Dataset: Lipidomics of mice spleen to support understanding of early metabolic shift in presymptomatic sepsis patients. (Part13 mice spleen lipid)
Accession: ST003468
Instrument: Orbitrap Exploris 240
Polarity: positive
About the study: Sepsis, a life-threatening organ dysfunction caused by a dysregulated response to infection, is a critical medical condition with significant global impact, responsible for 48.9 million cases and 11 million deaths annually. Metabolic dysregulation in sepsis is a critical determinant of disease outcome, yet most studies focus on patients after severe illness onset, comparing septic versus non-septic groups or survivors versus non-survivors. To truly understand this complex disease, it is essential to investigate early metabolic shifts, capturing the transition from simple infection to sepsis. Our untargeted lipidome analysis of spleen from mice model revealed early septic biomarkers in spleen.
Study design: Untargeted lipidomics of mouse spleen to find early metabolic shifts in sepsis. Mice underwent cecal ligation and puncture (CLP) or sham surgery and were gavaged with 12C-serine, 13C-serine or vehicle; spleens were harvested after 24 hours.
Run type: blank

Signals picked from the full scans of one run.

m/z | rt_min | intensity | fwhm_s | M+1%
757.557 | 13.20 | 2.6e5 | 5 | 107
1101.336 | 13.20 | 2.6e5 | 3 | -
762.727 | 13.20 | 2.5e5 | 3 | -
777.073 | 13.20 | 2.5e5 | 10 | -
1072.307 | 13.21 | 4.0e6 | 5 | 105
750.558 | 13.21 | 7.2e5 | 65 | -
752.558 | 13.21 | 6.6e5 | 10 | 72
787.079 | 13.21 | 6.1e5 | 8 | -
810.598 | 13.21 | 6.1e5 | 11 | 72
740.549 | 13.21 | 5.2e5 | 11 | -
765.063 | 13.21 | 4.2e5 | 8 | 98
859.631 | 13.21 | 4.1e5 | 15 | -
468.389 | 13.21 | 3.9e5 | 22 | -
733.541 | 13.21 | 3.9e5 | 5 | 117
737.392 | 13.21 | 3.7e5 | 5 | -
1082.303 | 13.21 | 3.4e5 | 7 | -
820.602 | 13.21 | 3.4e5 | 10 | -
769.896 | 13.21 | 3.3e5 | 4 | -
857.633 | 13.21 | 3.3e5 | 7 | -
871.637 | 13.21 | 3.2e5 | 8 | -
762.560 | 13.21 | 3.2e5 | 5 | -
721.203 | 13.21 | 3.0e5 | 8 | 69
910.238 | 13.21 | 3.0e5 | 7 | -
798.262 | 13.21 | 2.9e5 | 10 | -
710.520 | 13.21 | 2.9e5 | 11 | -
760.226 | 13.21 | 2.9e5 | 4 | -
731.536 | 13.21 | 2.8e5 | 6 | -
876.641 | 13.21 | 2.5e5 | 8 | -
754.431 | 13.21 | 2.5e5 | 5 | -
823.724 | 13.21 | 2.4e5 | 4 | -
794.584 | 13.22 | 8.9e5 | 7 | -
741.549 | 13.22 | 5.9e5 | 12 | -
815.598 | 13.22 | 5.2e5 | 7 | -
1111.322 | 13.22 | 5.0e5 | 10 | -
799.839 | 13.22 | 4.9e5 | 9 | -
825.356 | 13.22 | 4.7e5 | 7 | -
838.114 | 13.22 | 4.7e5 | 9 | -
727.540 | 13.22 | 4.0e5 | 8 | -
917.671 | 13.22 | 3.9e5 | 11 | -
570.458 | 13.22 | 3.5e5 | 24 | -
827.606 | 13.22 | 3.4e5 | 6 | -
780.073 | 13.22 | 3.3e5 | 5 | -
856.303 | 13.22 | 3.2e5 | 7 | -
734.542 | 13.22 | 3.2e5 | 5 | -
1096.559 | 13.22 | 3.0e5 | 5 | 137
800.922 | 13.22 | 2.8e5 | 5 | -
893.072 | 13.22 | 2.8e5 | 4 | -
701.193 | 13.22 | 2.8e5 | 8 | 144
1009.743 | 13.22 | 2.7e5 | 5 | -
873.640 | 13.22 | 2.6e5 | 5 | -
789.247 | 13.22 | 2.5e5 | 7 | 111
800.209 | 13.22 | 2.4e5 | 3 | -
784.076 | 13.22 | 2.4e5 | 5 | -
781.576 | 13.24 | 5.2e5 | 10 | 62
807.219 | 13.24 | 4.9e5 | 5 | -
794.459 | 13.24 | 4.3e5 | 10 | -
869.141 | 13.24 | 3.7e5 | 8 | 115
774.070 | 13.24 | 3.6e5 | 4 | 51
846.625 | 13.24 | 3.5e5 | 4 | 159
800.088 | 13.24 | 3.0e5 | 6 | -
934.684 | 13.24 | 2.7e5 | 8 | -
789.206 | 13.24 | 2.6e5 | 7 | -
827.940 | 13.24 | 2.5e5 | 5 | -
832.610 | 13.25 | 8.5e5 | 10 | -
768.565 | 13.25 | 6.4e5 | 5 | 57
801.713 | 13.25 | 6.4e5 | 7 | -
743.547 | 13.25 | 4.9e5 | 15 | -
819.978 | 13.25 | 4.6e5 | 9 | -
806.847 | 13.25 | 4.5e5 | 9 | 82
776.573 | 13.25 | 4.4e5 | 11 | -
763.439 | 13.25 | 4.2e5 | 7 | -
814.223 | 13.25 | 4.1e5 | 7 | -
755.001 | 13.25 | 4.1e5 | 7 | -
819.850 | 13.25 | 4.0e5 | 7 | -
735.542 | 13.25 | 3.9e5 | 8 | 69
775.948 | 13.25 | 3.8e5 | 7 | -
763.066 | 13.25 | 3.6e5 | 13 | 107
812.721 | 13.25 | 3.3e5 | 7 | -
919.673 | 13.25 | 3.3e5 | 11 | -
747.056 | 13.25 | 3.2e5 | 15 | 122
779.949 | 13.25 | 3.2e5 | 5 | -
820.104 | 13.25 | 3.2e5 | 6 | -
1111.572 | 13.25 | 3.2e5 | 4 | -
730.537 | 13.25 | 2.9e5 | 8 | 84
735.653 | 13.25 | 2.8e5 | 3 | -
829.233 | 13.25 | 2.7e5 | 5 | -
796.087 | 13.26 | 6.5e5 | 9 | -
808.594 | 13.26 | 6.1e5 | 9 | 60
834.236 | 13.26 | 5.8e5 | 8 | -
807.095 | 13.26 | 5.5e5 | 9 | 66
788.956 | 13.26 | 5.2e5 | 7 | -
827.108 | 13.26 | 4.9e5 | 8 | -
808.845 | 13.26 | 4.7e5 | 10 | -
482.405 | 13.26 | 4.5e5 | 18 | -
904.474 | 13.26 | 4.4e5 | 6 | -
801.839 | 13.26 | 4.3e5 | 8 | -
745.216 | 13.26 | 4.2e5 | 5 | 143
805.217 | 13.26 | 4.2e5 | 11 | -
814.098 | 13.26 | 4.0e5 | 10 | -
799.714 | 13.26 | 3.9e5 | 10 | -
836.619 | 13.26 | 3.9e5 | 13 | 75
768.692 | 13.26 | 3.8e5 | 6 | -
1126.085 | 13.26 | 3.6e5 | 9 | -
750.219 | 13.26 | 3.6e5 | 9 | -
904.274 | 13.26 | 3.3e5 | 3 | -
867.634 | 13.26 | 3.2e5 | 8 | -
791.081 | 13.26 | 2.9e5 | 8 | 96
909.665 | 13.26 | 2.5e5 | 5 | -
803.590 | 13.27 | 7.8e5 | 12 | -
826.980 | 13.27 | 7.3e5 | 4 | -
841.618 | 13.27 | 6.7e5 | 6 | -
761.561 | 13.27 | 6.7e5 | 8 | -
796.211 | 13.27 | 6.6e5 | 5 | -
767.899 | 13.27 | 6.5e5 | 6 | -
759.564 | 13.27 | 6.1e5 | 12 | -
823.480 | 13.27 | 5.4e5 | 6 | -
828.984 | 13.27 | 5.1e5 | 8 | -
840.117 | 13.27 | 5.1e5 | 5 | -
801.465 | 13.27 | 5.1e5 | 5 | -
624.237 | 13.27 | 5.0e5 | 14 | -
875.649 | 13.27 | 5.0e5 | 12 | -
739.552 | 13.27 | 4.8e5 | 64 | -
778.074 | 13.27 | 4.7e5 | 7 | -
794.209 | 13.27 | 4.7e5 | 8 | -
789.079 | 13.27 | 4.6e5 | 6 | -
761.341 | 13.27 | 4.5e5 | 7 | -
854.128 | 13.27 | 4.4e5 | 5 | 70
792.705 | 13.27 | 4.4e5 | 7 | -
783.452 | 13.27 | 4.3e5 | 10 | -
825.606 | 13.27 | 4.2e5 | 14 | -
770.692 | 13.27 | 4.1e5 | 7 | -
817.979 | 13.27 | 3.8e5 | 8 | -
756.895 | 13.27 | 3.6e5 | 4 | -
764.895 | 13.27 | 3.0e5 | 7 | -
763.313 | 13.27 | 2.9e5 | 7 | -
886.650 | 13.27 | 2.7e5 | 7 | -
783.702 | 13.27 | 2.5e5 | 12 | -
790.583 | 13.28 | 1.1e6 | 7 | -
803.470 | 13.28 | 7.6e5 | 7 | -
823.228 | 13.28 | 7.2e5 | 3 | -
828.859 | 13.28 | 6.8e5 | 6 | -
915.678 | 13.28 | 6.2e5 | 7 | -
823.607 | 13.28 | 6.0e5 | 9 | -
790.705 | 13.28 | 5.8e5 | 9 | -
785.327 | 13.28 | 5.8e5 | 7 | -
841.494 | 13.28 | 5.5e5 | 8 | -
815.977 | 13.28 | 5.5e5 | 7 | 58
795.962 | 13.28 | 5.5e5 | 9 | -
781.451 | 13.28 | 5.4e5 | 6 | -
770.567 | 13.28 | 5.3e5 | 14 | -
776.077 | 13.28 | 5.3e5 | 10 | -
805.593 | 13.28 | 4.8e5 | 5 | -
821.730 | 13.28 | 4.7e5 | 5 | -
817.854 | 13.28 | 4.7e5 | 7 | -
816.099 | 13.28 | 4.6e5 | 12 | -
732.542 | 13.28 | 4.5e5 | 8 | -
916.085 | 13.28 | 4.5e5 | 6 | -
797.964 | 13.28 | 4.5e5 | 8 | -
834.365 | 13.28 | 4.4e5 | 5 | -
777.947 | 13.28 | 4.4e5 | 10 | -
821.855 | 13.28 | 4.3e5 | 5 | -
810.845 | 13.28 | 4.0e5 | 9 | -
774.237 | 13.28 | 4.0e5 | 3 | 192
784.956 | 13.28 | 3.9e5 | 7 | -
848.748 | 13.28 | 3.9e5 | 9 | -
781.701 | 13.28 | 3.7e5 | 8 | -
1140.340 | 13.28 | 3.7e5 | 4 | -
803.341 | 13.28 | 3.5e5 | 7 | -
992.737 | 13.28 | 3.5e5 | 14 | -
829.110 | 13.28 | 3.4e5 | 8 | -
792.087 | 13.28 | 3.4e5 | 12 | -
841.867 | 13.28 | 3.4e5 | 5 | -
772.070 | 13.28 | 3.4e5 | 8 | -
788.706 | 13.28 | 3.3e5 | 5 | -
843.745 | 13.28 | 3.2e5 | 5 | -
1125.832 | 13.28 | 3.1e5 | 12 | -
861.757 | 13.28 | 2.9e5 | 5 | -
916.286 | 13.28 | 2.8e5 | 6 | -
766.412 | 13.28 | 2.5e5 | 6 | -
869.251 | 13.28 | 2.5e5 | 14 | -
830.611 | 13.29 | 7.3e5 | 7 | -
799.590 | 13.29 | 6.9e5 | 8 | -
834.615 | 13.29 | 6.8e5 | 9 | -
782.577 | 13.29 | 6.7e5 | 7 | 64
808.969 | 13.29 | 6.3e5 | 7 | -
762.897 | 13.29 | 6.1e5 | 5 | -
756.561 | 13.29 | 5.8e5 | 11 | -
837.619 | 13.29 | 5.7e5 | 9 | 70
872.640 | 13.29 | 5.4e5 | 7 | -
785.203 | 13.29 | 5.3e5 | 5 | -
772.449 | 13.29 | 5.2e5 | 4 | -
758.115 | 13.29 | 5.1e5 | 5 | -
849.124 | 13.29 | 5.1e5 | 3 | -
850.627 | 13.29 | 5.1e5 | 13 | -
785.078 | 13.29 | 4.9e5 | 11 | -
776.239 | 13.29 | 4.9e5 | 10 | -
797.836 | 13.29 | 4.7e5 | 9 | -
769.567 | 13.29 | 4.6e5 | 10 | -
841.742 | 13.29 | 4.5e5 | 4 | -
696.651 | 13.29 | 4.2e5 | 9 | -
